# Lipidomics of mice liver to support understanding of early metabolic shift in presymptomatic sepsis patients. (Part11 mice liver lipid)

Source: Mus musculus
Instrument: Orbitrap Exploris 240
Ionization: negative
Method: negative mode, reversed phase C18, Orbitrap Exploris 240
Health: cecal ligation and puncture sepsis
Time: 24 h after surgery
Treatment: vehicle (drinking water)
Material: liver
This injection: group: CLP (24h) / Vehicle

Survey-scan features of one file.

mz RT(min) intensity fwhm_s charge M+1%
916.147 7.16 1.4e5 5 1 62
1151.480 7.16 1.1e5 5 1 58
494.106 7.16 1.0e5 9 - -
1021.523 7.17 3.0e5 5 1 63
1005.496 7.17 1.4e5 5 - -
943.506 7.17 1.3e5 6 1 58
1089.513 7.17 9.0e4 4 1 55
1037.494 7.17 7.7e4 4 - -
1001.520 7.18 3.4e5 5 1 63
585.328 7.18 3.4e5 5 1 51
1083.494 7.18 3.3e5 5 1 62
622.466 7.18 2.6e5 5 1 33
554.479 7.18 2.4e5 6 - -
1092.494 7.18 1.3e5 3 - -
1086.476 7.18 1.1e5 7 - -
819.157 7.18 1.1e5 7 1 63
973.522 7.18 9.8e4 5 - -
1099.463 7.18 7.6e4 3 - -
882.451 7.18 7.5e4 4 - -
962.535 7.19 3.2e5 6 1 45
983.518 7.19 2.3e5 5 1 51
817.158 7.19 2.0e5 7 - -
970.518 7.19 1.7e5 5 - -
571.469 7.19 1.2e5 3 - -
544.450 7.19 1.1e5 5 - -
1028.439 7.19 9.1e4 6 - -
1000.532 7.19 8.4e4 3 - -
863.162 7.19 8.2e4 7 1 86
821.469 7.19 7.6e4 3 - -
1024.504 7.20 3.3e5 5 1 56
421.226 7.20 2.2e5 15 - -
985.473 7.20 1.3e5 5 - -
822.465 7.20 1.3e5 3 - -
595.121 7.20 1.0e5 15 - -
962.470 7.20 9.2e4 5 - -
727.108 7.20 8.1e4 4 - -
818.157 7.21 1.9e5 7 - -
877.215 7.21 1.5e5 12 - -
984.465 7.21 8.4e4 5 - -
895.153 7.21 7.4e4 4 - -
231.932 7.22 3.1e5 8 - -
343.995 7.22 1.9e5 14 - -
969.510 7.22 1.6e5 6 - -
911.527 7.22 1.5e5 5 - -
819.534 7.22 1.5e5 11 - -
975.492 7.22 1.0e5 7 - -
291.200 7.22 9.7e4 14 - -
221.391 7.22 9.3e4 6 - -
728.109 7.22 7.8e4 4 - -
826.642 7.24 2.4e5 5 - -
297.047 7.25 1.4e5 12 - -
371.066 7.25 1.1e5 7 - -
227.496 7.25 1.1e5 7 - -
449.312 7.25 9.8e4 16 - -
902.591 7.26 2.9e5 11 1 59
203.087 7.27 4.6e5 10 - -
203.074 7.27 2.3e5 10 - -
862.433 7.27 1.7e5 6 - -
958.524 7.27 1.6e5 14 - -
201.071 7.28 2.0e5 10 - -
897.491 7.28 1.7e5 12 - -
825.504 7.28 1.7e5 12 - -
879.527 7.28 1.5e5 16 - -
941.543 7.28 1.2e5 15 - -
826.457 7.30 3.6e5 10 - -
826.478 7.30 2.9e5 10 - -
949.441 7.30 1.6e5 9 1 62
910.439 7.30 1.5e5 13 - -
826.429 7.30 1.4e5 5 - -
908.439 7.30 1.4e5 11 - -
730.179 7.30 9.9e4 5 - -
206.643 7.30 9.6e4 10 - -
344.135 7.30 8.5e4 7 - -
896.487 7.31 3.1e5 12 - -
940.540 7.31 1.9e5 14 - -
960.540 7.31 9.0e4 6 - -
957.521 7.32 4.9e5 14 - -
491.359 7.32 4.2e5 31 1 35
924.486 7.32 3.9e5 18 1 50
818.530 7.32 3.1e5 13 - -
846.471 7.32 2.8e5 18 - -
817.534 7.32 2.8e5 14 - -
896.552 7.32 2.6e5 14 1 40
861.477 7.32 2.3e5 10 1 42
876.492 7.33 2.7e5 12 1 72
843.550 7.33 2.4e5 18 - -
910.524 7.33 2.2e5 18 - -
911.439 7.33 1.6e5 12 1 78
907.433 7.33 1.2e5 14 - -
914.458 7.33 9.9e4 9 1 71
898.483 7.34 4.7e5 10 1 54
878.522 7.34 2.5e5 16 - -
911.569 7.34 2.5e5 6 1 78
944.424 7.34 7.9e4 5 - -
860.475 7.36 3.7e5 14 - -
820.466 7.36 2.8e5 7 1 52
847.479 7.36 2.2e5 9 - -
992.476 7.36 7.8e4 10 - -
960.452 7.37 4.8e5 7 1 65
746.513 7.37 1.9e5 8 - -
